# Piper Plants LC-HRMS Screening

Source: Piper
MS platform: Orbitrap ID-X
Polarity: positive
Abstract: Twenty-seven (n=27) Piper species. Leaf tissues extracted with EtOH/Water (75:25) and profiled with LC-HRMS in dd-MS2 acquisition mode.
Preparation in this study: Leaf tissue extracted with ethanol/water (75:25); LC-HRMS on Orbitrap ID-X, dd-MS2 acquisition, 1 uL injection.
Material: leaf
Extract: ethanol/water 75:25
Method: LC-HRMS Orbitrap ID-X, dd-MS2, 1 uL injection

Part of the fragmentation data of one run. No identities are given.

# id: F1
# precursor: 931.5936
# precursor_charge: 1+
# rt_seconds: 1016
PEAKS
	653.2964 | 14
	635.2857 | 20
	609.3069 | 19
	607.2827 | 4
	593.2756 | 19
	576.2725 | 4
	575.2652 | 14
	566.2883 | 100
	565.2793 | 22
	551.2652 | 6
	549.2858 | 27
	537.2474 | 3
	522.2988 | 11
	521.2900 | 15
	503.2441 | 12
	465.2284 | 12

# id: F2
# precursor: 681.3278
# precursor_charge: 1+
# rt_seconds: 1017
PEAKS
	681.3293 | 5
	608.3876 | 8
	593.2761 | 100
	575.2646 | 7
	565.2789 | 4
	552.3328 | 36
	551.3257 | 6
	549.2863 | 32
	545.6721 | 3
	503.2443 | 37
	496.2695 | 74
	495.2659 | 36
	440.2067 | 10
	439.2007 | 8
	89.0597 | 4
	81.0700 | 4

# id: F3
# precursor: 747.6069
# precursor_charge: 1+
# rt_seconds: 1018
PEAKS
	217.1264 | 16
	203.1101 | 100
	191.1095 | 22
	189.0942 | 39
	175.1512 | 16
	163.1507 | 22
	161.1350 | 23
	155.0128 | 20
	151.0777 | 39
	149.1345 | 32
	148.9996 | 19
	147.1192 | 21
	135.1190 | 31
	133.1030 | 19
	133.0878 | 19
	123.1187 | 32
	121.1030 | 40
	109.1027 | 60
	107.0869 | 41
	95.0868 | 87
	93.0711 | 27
	89.0609 | 31

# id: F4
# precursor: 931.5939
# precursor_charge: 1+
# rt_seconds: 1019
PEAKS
	653.2961 | 15
	635.2859 | 23
	609.3071 | 20
	607.2827 | 4
	593.2757 | 19
	576.2719 | 4
	575.2648 | 15
	566.2881 | 100
	565.2797 | 23
	551.2648 | 7
	549.2856 | 30
	547.2553 | 2
	537.2485 | 4
	522.2985 | 11
	521.2902 | 15
	503.2439 | 10
	465.2280 | 13
	421.2379 | 2

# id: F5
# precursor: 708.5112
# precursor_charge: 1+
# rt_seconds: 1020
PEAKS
	607.4019 | 6
	551.3381 | 41
	495.2740 | 100
	495.1883 | 3
	495.1496 | 2
	439.2111 | 26
	383.1478 | 5

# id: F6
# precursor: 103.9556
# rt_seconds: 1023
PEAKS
	102.1044 | 5
	62.9289 | 37
	60.0806 | 100
	58.0650 | 23

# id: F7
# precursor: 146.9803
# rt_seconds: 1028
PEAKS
	123.9642 | 7
	105.9536 | 13
	79.0540 | 4
	64.9271 | 100

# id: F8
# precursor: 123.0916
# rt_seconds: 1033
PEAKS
	123.0923 | 100
	108.0768 | 2
	108.0684 | 1
	107.0691 | 2
	106.0656 | 1
	96.0815 | 1
	95.0494 | 1
	82.0655 | 32
	81.0702 | 3
	80.0580 | 7
	80.0497 | 3
	79.0545 | 5
	67.0545 | 3
	67.0419 | 6
	65.0389 | 2
	55.0545 | 5
	54.0423 | 1
	53.0389 | 2

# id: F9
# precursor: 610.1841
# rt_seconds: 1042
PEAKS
	418.9995 | 4
	355.0729 | 16
	344.9777 | 2
	327.3396 | 25
	310.3133 | 100
	309.3294 | 27
	299.3086 | 27
	299.0644 | 9
	285.0125 | 13
	282.2819 | 97
	281.2980 | 27
	268.9806 | 5
	239.0971 | 13
	167.0565 | 6
	114.0741 | 2
	91.0578 | 8

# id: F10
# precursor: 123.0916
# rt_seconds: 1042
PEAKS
	123.0914 | 100
	108.0762 | 2
	108.0679 | 3
	107.0681 | 1
	106.0650 | 1
	96.0518 | 1
	95.0857 | 1
	82.0649 | 32
	81.0696 | 3
	80.0573 | 8
	80.0492 | 3
	79.0540 | 5
	67.0540 | 3
	67.0414 | 6
	65.0384 | 3
	55.0541 | 4
	54.0418 | 1
	53.0384 | 2

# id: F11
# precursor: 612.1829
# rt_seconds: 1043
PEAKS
	357.0682 | 64
	356.0708 | 24
	355.0706 | 41
	328.3401 | 28
	312.3180 | 42
	311.3145 | 100
	310.3122 | 68
	309.3270 | 18
	301.0602 | 26
	300.3100 | 27
	299.0631 | 31
	287.0087 | 49
	286.0107 | 18
	285.0101 | 52
	284.2868 | 27
	283.2832 | 91
	282.2799 | 75
	281.2963 | 22
	239.0952 | 35
	221.0847 | 43
	149.0449 | 38
	91.0572 | 26

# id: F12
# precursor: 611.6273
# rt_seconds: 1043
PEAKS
	356.0737 | 8
	355.0736 | 5
	328.3428 | 23
	327.3397 | 20
	311.3165 | 100
	310.3145 | 79
	309.3292 | 23
	300.3118 | 21
	300.0659 | 2
	299.3085 | 25
	299.0641 | 3
	286.0122 | 4
	285.0125 | 7
	283.2850 | 92
	282.2821 | 90
	281.2979 | 27
	269.9806 | 2
	239.0969 | 3
	221.0863 | 5
	149.0457 | 5
	91.0577 | 4
